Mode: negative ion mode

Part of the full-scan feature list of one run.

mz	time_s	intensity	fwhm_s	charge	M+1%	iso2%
247.929	465	1.2e1	9	-	-	-
220.820	466	3.1e1	42	-	-	-
309.771	466	2.5e1	16	-	-	-
248.931	466	2.4e1	14	-	-	-
436.657	466	9.6e0	9	-	-	-
233.811	466	9.1e0	14	-	-	-
224.817	466	8.7e0	10	-	-	-
362.709	467	2.8e1	8	-	-	-
363.718	467	2.6e1	8	-	-	-
166.886	467	2.1e1	8	-	-	-
123.964	467	8.8e0	9	-	-	-
200.885	469	2.3e1	22	-	-	-
312.777	469	2.1e1	10	-	-	-
316.854	469	1.8e1	7	-	-	-
429.789	470	2.8e1	37	-	-	-
340.848	470	2.4e1	10	-	-	-
296.790	470	2.0e1	7	-	-	-
262.816	470	2.0e1	12	-	-	-
142.891	471	2.7e1	24	-	-	-
214.824	471	1.8e1	12	-	-	-
217.827	471	1.7e1	11	-	-	-
422.766	471	1.2e1	7	-	-	-
136.889	471	1.1e1	7	-	-	-
188.884	472	2.1e1	28	-	-	-
258.813	472	1.9e1	7	-	-	-
494.713	472	1.8e1	15	-	-	-
187.881	472	1.8e1	8	-	-	-
669.554	472	1.0e1	6	-	-	-
358.725	473	2.5e1	12	-	-	-
200.889	473	2.3e1	19	-	-	-
163.881	473	2.2e1	21	-	-	-
216.822	473	2.2e1	18	-	-	-
430.786	473	1.7e1	13	-	-	-
192.883	473	1.6e1	8	-	-	-
320.747	474	3.2e1	28	-	-	-
187.885	474	2.2e1	7	-	-	-
243.846	474	2.1e1	6	-	-	-
260.815	474	1.8e1	15	-	-	-
101.966	474	1.6e1	21	-	-	-
148.897	475	3.2e1	42	-	-	-
102.965	475	1.7e1	5	-	-	-
558.637	475	1.5e1	7	-	-	-
104.926	475	1.1e1	19	-	-	-
549.723	475	9.1e0	6	-	-	-
667.565	476	1.4e1	9	-	-	-
459.751	476	1.3e1	7	-	-	-
176.892	476	1.3e1	10	-	-	-
206.867	476	1.2e1	13	-	-	-
117.924	476	1.0e1	4	-	-	-
531.694	477	2.1e1	7	-	-	-
361.712	477	1.8e1	14	-	-	-
319.746	477	1.5e1	18	-	-	-
247.929	477	1.0e1	6	-	-	-
442.697	478	2.0e1	9	-	-	-
449.660	478	1.4e1	13	-	-	-
344.854	480	2.2e1	11	-	-	-
416.763	480	1.9e1	6	-	-	-
242.851	481	3.1e1	9	-	-	-
527.691	481	2.4e1	9	-	-	-
299.780	481	2.4e1	16	-	-	-
214.827	481	1.9e1	15	-	-	-
258.822	481	1.7e1	14	-	-	-
529.684	482	2.3e1	16	-	-	-
187.882	483	1.8e1	6	-	-	-
136.887	483	9.1e0	7	-	-	-
246.928	484	2.0e1	24	-	-	-
307.779	485	3.2e1	10	-	-	-
102.960	485	1.5e1	9	-	-	-
513.633	486	1.0e1	10	-	-	-
166.887	487	2.0e1	18	-	-	-
490.767	487	1.4e1	22	-	-	-
504.689	487	1.0e1	8	-	-	-
234.823	487	9.3e0	7	-	-	-
178.844	488	1.9e1	21	-	-	-
187.886	488	1.5e1	4	-	-	-
189.880	488	1.4e1	6	-	-	-
129.931	488	9.3e0	8	-	-	-
418.777	489	1.9e1	16	-	-	-
240.854	490	3.4e1	16	-	-	-
344.844	490	2.2e1	8	-	-	-
342.849	490	2.1e1	6	-	-	-
366.717	490	1.7e1	5	-	-	-
102.932	491	2.8e1	20	-	-	-
219.822	491	2.3e1	11	-	-	-
177.857	491	9.1e0	5	-	-	-
142.891	494	2.4e1	15	-	-	-
163.886	494	2.0e1	9	-	-	-
217.819	494	2.0e1	29	-	-	-
589.602	494	1.6e1	10	-	-	-
321.745	494	1.5e1	17	-	-	-
245.807	494	1.0e1	9	-	-	-
340.850	495	2.6e1	11	-	-	-
244.853	495	2.0e1	6	-	-	-
440.674	495	1.7e1	13	-	-	-
187.882	495	1.5e1	12	-	-	-
140.895	496	3.5e1	242	-	-	-
259.816	496	2.4e1	13	-	-	-
188.879	496	2.0e1	37	-	-	-
634.556	496	1.5e1	5	-	-	-
146.935	496	1.2e1	14	-	-	-
652.646	496	8.1e0	10	-	-	-
262.815	497	2.0e1	9	-	-	-
204.882	497	1.2e1	7	-	-	-
134.886	497	1.1e1	10	-	-	-
256.825	498	2.6e1	13	-	-	-
440.664	498	1.9e1	7	-	-	-
101.961	498	1.6e1	13	-	-	-
476.691	498	1.4e1	9	-	-	-
104.925	499	1.1e1	6	-	-	-
189.884	500	1.4e1	8	-	-	-
303.779	501	3.2e1	10	-	-	-
365.717	501	2.4e1	9	-	-	-
324.746	501	1.8e1	10	-	-	-
379.689	501	1.1e1	9	-	-	-
190.884	502	2.7e1	14	-	-	-
420.770	503	1.1e1	6	-	-	-
298.784	504	2.3e1	10	-	-	-
100.930	505	2.3e1	29	-	-	-
174.857	505	2.2e1	14	-	-	-
316.852	505	1.7e1	7	-	-	-
412.742	505	1.1e1	4	-	-	-
142.893	506	3.0e1	12	-	-	-
220.824	506	2.8e1	26	-	-	-
342.844	506	2.1e1	7	-	-	-
264.816	506	2.0e1	6	-	-	-
237.863	506	1.2e1	10	-	-	-
186.885	506	1.1e1	8	-	-	-
441.672	506	9.1e0	4	-	-	-
233.820	506	8.6e0	10	-	-	-
407.692	506	8.1e0	8	-	-	-
390.787	507	1.7e1	8	-	-	-
220.822	508	3.0e1	9	-	-	-
296.786	508	2.3e1	27	-	-	-
298.793	508	2.2e1	6	-	-	-
340.850	508	2.1e1	7	-	-	-
256.819	508	2.0e1	10	-	-	-
222.820	508	1.6e1	21	-	-	-
430.793	508	1.5e1	10	-	-	-
176.851	509	2.0e1	13	-	-	-
670.545	509	1.6e1	4	-	-	-
184.883	509	1.5e1	5	-	-	-
206.870	509	1.0e1	7	-	-	-
444.695	510	2.1e1	8	-	-	-
240.859	511	3.4e1	6	-	-	-
145.894	511	2.2e1	56	-	-	-
259.814	512	2.2e1	13	-	-	-
301.779	512	2.0e1	7	-	-	-
248.929	512	1.9e1	12	-	-	-
117.922	512	1.7e1	15	-	-	-
564.693	512	1.4e1	22	-	-	-
126.900	512	1.2e1	8	-	-	-
364.716	513	2.4e1	10	-	-	-
449.660	513	1.5e1	12	-	-	-
136.887	513	1.3e1	19	-	-	-
344.851	514	2.5e1	7	-	-	-
248.933	514	1.9e1	13	-	-	-
414.749	514	1.8e1	7	-	-	-
219.819	514	1.0e1	9	-	-	-
402.796	514	9.1e0	8	-	-	-
382.736	514	9.1e0	8	-	-	-
314.755	515	1.3e1	7	-	-	-
192.922	515	1.2e1	10	-	-	-
146.924	516	2.1e1	13	-	-	-
204.879	516	1.6e1	12	-	-	-
137.001	516	1.5e1	8	-	-	-
240.862	517	3.0e1	8	-	-	-
258.817	517	2.1e1	15	-	-	-
137.004	517	2.0e1	59	-	-	-
166.888	517	1.6e1	11	-	-	-
206.876	517	1.0e1	9	-	-	-
322.747	518	2.9e1	20	-	-	-
250.944	518	2.0e1	7	-	-	-
217.825	518	1.8e1	7	-	-	-
237.862	518	1.5e1	8	-	-	-
406.709	519	1.4e1	8	-	-	-
245.849	519	1.2e1	10	-	-	-
260.817	520	2.7e1	9	-	-	-
626.551	520	7.6e0	7	-	-	-
246.929	521	2.2e1	10	-	-	-
234.863	521	1.6e1	9	-	-	-
429.785	522	3.3e1	27	-	-	-
240.856	522	2.8e1	8	-	-	-
174.856	522	1.8e1	15	-	-	-
319.754	522	1.6e1	13	-	-	-
533.693	523	2.2e1	8	-	-	-
250.937	524	1.7e1	6	-	-	-
300.865	524	1.3e1	7	-	-	-
340.848	525	2.9e1	24	-	-	-
301.770	525	2.5e1	14	-	-	-
218.820	525	2.0e1	9	-	-	-
214.823	525	1.5e1	15	-	-	-
410.740	525	1.5e1	11	-	-	-
192.881	525	1.1e1	10	-	-	-
768.513	525	9.1e0	9	-	-	-
102.931	527	2.9e1	39	-	-	-
258.822	527	2.1e1	7	-	-	-
220.819	527	1.9e1	11	-	-	-
357.697	527	1.0e1	11	-	-	-
166.886	530	1.6e1	6	-	-	-
316.745	530	1.3e1	9	-	-	-
104.924	530	9.1e0	11	-	-	-
303.771	531	3.2e1	11	-	-	-
174.897	531	1.8e1	6	-	-	-
236.859	531	1.4e1	14	-	-	-
299.781	532	1.7e1	13	-	-	-
270.857	533	3.4e1	30	-	-	-
142.893	533	2.9e1	15	-	-	-
184.884	533	2.2e1	6	-	-	-
318.747	533	1.9e1	6	-	-	-
248.929	533	1.8e1	9	-	-	-
217.820	533	1.7e1	9	-	-	-
240.860	534	3.3e1	17	-	-	-
242.851	534	2.6e1	7	-	-	-
364.710	534	2.2e1	8	-	-	-
261.813	535	1.4e1	9	-	-	-
652.647	535	1.0e1	8	-	-	-
303.781	536	3.3e1	20	-	-	-
174.890	536	1.6e1	9	-	-	-
633.567	536	1.2e1	8	-	-	-
439.667	536	1.0e1	10	-	-	-
320.747	537	2.6e1	26	-	-	-
430.786	537	1.4e1	13	-	-	-
457.776	537	1.2e1	10	-	-	-
494.721	538	2.4e1	37	-	-	-
188.879	538	1.9e1	17	-	-	-
321.742	538	1.8e1	7	-	-	-
300.869	538	1.2e1	10	-	-	-
301.777	539	3.4e1	27	-	-	-
390.791	539	1.9e1	9	-	-	-
176.851	539	1.8e1	10	-	-	-
310.776	540	3.1e1	19	-	-	-
638.995	540	2.1e1	8	-	-	-
531.067	541	1.7e1	8	-	-	-
143.894	542	3.3e1	60	-	-	-
244.849	542	2.6e1	10	-	-	-
146.929	542	1.8e1	8	-	-	-
314.752	542	1.5e1	24	-	-	-
104.927	542	1.2e1	22	-	-	-
240.856	543	3.5e1	13	-	-	-
190.883	543	2.6e1	13	-	-	-
783.899	543	2.2e1	7	-	-	-
250.937	543	1.3e1	12	-	-	-
486.671	543	1.2e1	5	-	-	-
637.568	543	9.5e0	9	-	-	-
300.783	544	2.8e1	6	-	-	-
140.895	544	2.7e1	13	-	-	-
780.893	544	2.3e1	11	-	-	-
526.073	544	2.2e1	17	-	-	-
673.934	544	1.7e1	10	-	-	-
359.723	544	1.7e1	7	-	-	-
358.732	544	1.3e1	9	-	-	-
201.879	544	7.7e0	8	-	-	-
784.911	545	2.6e1	10	-	-	-
782.908	545	2.5e1	17	-	-	-
675.960	545	1.7e1	9	-	-	-
778.896	545	1.7e1	5	-	-	-
184.888	545	1.7e1	6	-	-	-
542.706	545	1.1e1	9	-	-	-
392.792	545	1.1e1	10	-	-	-
496.719	546	2.5e1	11	-	-	-
242.857	546	2.5e1	12	-	-	-
148.900	546	2.4e1	8	-	-	-
632.971	546	1.9e1	14	-	-	-
319.751	546	1.6e1	9	-	-	-
564.683	546	1.4e1	10	-	-	-
180.932	547	9.0e0	6	-	-	-
340.854	548	2.6e1	16	-	-	-
264.812	548	2.0e1	8	-	-	-
245.850	548	1.8e1	5	-	-	-
533.701	548	1.7e1	9	-	-	-
174.892	548	1.2e1	5	-	-	-
568.697	548	1.1e1	11	-	-	-
307.773	549	2.7e1	7	-	-	-
184.883	549	2.0e1	13	-	-	-
187.883	550	1.8e1	44	-	-	-
236.097	550	1.6e1	10	-	-	-
316.863	550	1.3e1	9	-	-	-
178.878	550	1.1e1	10	-	-	-
163.882	551	1.8e1	9	-	-	-
246.850	552	2.3e1	10	-	-	-
342.841	552	1.8e1	7	-	-	-
102.933	553	3.2e1	33	-	-	-
316.745	553	1.7e1	14	-	-	-
192.885	553	1.6e1	24	-	-	-
293.166	553	1.5e1	11	-	-	-
303.775	554	3.1e1	27	-	-	-
401.793	554	2.1e1	11	-	-	-
102.929	554	1.8e1	8	-	-	-
176.850	554	1.8e1	6	-	-	-
250.933	554	1.2e1	5	-	-	-
140.894	555	3.3e1	36	-	-	-
262.812	555	2.4e1	10	-	-	-
362.722	555	2.3e1	5	-	-	-
180.852	555	1.8e1	20	-	-	-
430.786	555	1.7e1	10	-	-	-
298.791	556	2.2e1	13	-	-	-
318.749	556	1.8e1	7	-	-	-
248.934	556	1.7e1	12	-	-	-
103.919	556	9.1e0	6	-	-	-
137.001	557	1.9e1	15	-	-	-
188.879	557	1.8e1	7	-	-	-
222.818	557	1.8e1	19	-	-	-
202.886	558	3.5e1	13	-	-	-
305.773	558	3.3e1	5	-	-	-
217.819	558	1.5e1	9	-	-	-
214.824	558	1.5e1	8	-	-	-
360.711	559	2.0e1	8	-	-	-
246.932	559	1.3e1	11	-	-	-
174.862	560	2.4e1	6	-	-	-
533.701	560	1.3e1	9	-	-	-
118.924	560	7.1e0	8	-	-	-
301.776	561	2.7e1	11	-	-	-
401.799	561	1.7e1	8	-	-	-
488.682	561	1.3e1	7	-	-	-
321.745	561	1.1e1	7	-	-	-
190.883	562	2.8e1	14	-	-	-
259.813	562	2.0e1	7	-	-	-
640.614	562	1.9e1	15	-	-	-
254.836	562	1.1e1	8	-	-	-
148.897	563	2.3e1	22	-	-	-
296.791	563	1.7e1	10	-	-	-
178.842	563	1.5e1	13	-	-	-
174.890	563	1.5e1	11	-	-	-
716.515	563	8.2e0	7	-	-	-
344.843	564	2.6e1	11	-	-	-
342.848	565	2.3e1	20	-	-	-
146.927	565	1.8e1	13	-	-	-
490.763	565	1.6e1	6	-	-	-
257.816	565	1.2e1	7	-	-	-
609.638	565	1.2e1	5	-	-	-
448.658	565	1.2e1	6	-	-	-
304.774	566	3.5e1	9	-	-	-
142.888	566	2.5e1	13	-	-	-
479.692	566	1.8e1	6	-	-	-
250.931	566	1.4e1	10	-	-	-
204.882	566	1.3e1	7	-	-	-
123.965	566	1.0e1	5	-	-	-
299.782	567	2.5e1	5	-	-	-
734.553	567	8.1e0	7	-	-	-
429.786	568	3.2e1	27	-	-	-
145.894	568	2.2e1	35	-	-	-
360.721	568	2.1e1	4	-	-	-
488.765	568	1.7e1	5	-	-	-
237.861	568	1.2e1	16	-	-	-
401.794	569	2.3e1	8	-	-	-
492.705	569	2.0e1	11	-	-	-
118.924	569	1.0e1	9	-	-	-
174.858	570	2.8e1	26	-	-	-
188.882	570	1.7e1	11	-	-	-
187.879	570	1.3e1	6	-	-	-
262.816	571	2.9e1	8	-	-	-
246.846	571	2.5e1	15	-	-	-
216.818	571	1.8e1	13	-	-	-
250.852	571	1.5e1	10	-	-	-
356.726	571	1.3e1	9	-	-	-
100.929	572	2.4e1	45	-	-	-
190.879	572	2.4e1	11	-	-	-
218.821	572	1.8e1	9	-	-	-
264.815	572	1.6e1	14	-	-	-
186.879	572	1.3e1	10	-	-	-
365.712	572	1.1e1	6	-	-	-
148.894	573	2.0e1	13	-	-	-
364.714	573	1.7e1	11	-	-	-
117.926	573	1.6e1	9	-	-	-
201.887	573	1.4e1	12	-	-	-
672.552	573	8.1e0	5	-	-	-
301.777	574	1.9e1	9	-	-	-
214.823	574	1.4e1	9	-	-	-
368.965	575	2.6e1	19	-	-	-
310.777	575	2.0e1	6	-	-	-
184.886	575	1.7e1	20	-	-	-
457.778	575	1.7e1	8	-	-	-
420.780	575	1.5e1	6	-	-	-
698.543	575	7.1e0	10	-	-	-
300.780	576	2.8e1	19	-	-	-
418.783	576	2.2e1	11	-	-	-
236.865	576	1.6e1	7	-	-	-
219.821	576	1.5e1	13	-	-	-
314.743	576	1.4e1	5	-	-	-
635.555	576	9.8e0	6	-	-	-
309.780	577	1.5e1	7	-	-	-
484.699	577	1.2e1	8	-	-	-
187.887	578	1.8e1	9	-	-	-
244.810	578	1.4e1	10	-	-	-
100.925	580	2.4e1	7	-	-	-
366.712	580	1.7e1	13	-	-	-
145.892	581	2.2e1	11	-	-	-
318.751	581	1.7e1	9	-	-	-
163.883	581	1.7e1	15	-	-	-
458.700	581	1.2e1	8	-	-	-
237.865	581	1.1e1	13	-	-	-
243.809	581	7.5e0	6	-	-	-
148.900	582	2.9e1	6	-	-	-
238.857	582	1.8e1	5	-	-	-
178.843	582	1.7e1	11	-	-	-
488.765	582	1.6e1	9	-	-	-
363.710	582	1.3e1	8	-	-	-
129.930	582	7.1e0	13	-	-	-
142.887	583	2.4e1	17	-	-	-
475.787	583	9.1e0	8	-	-	-
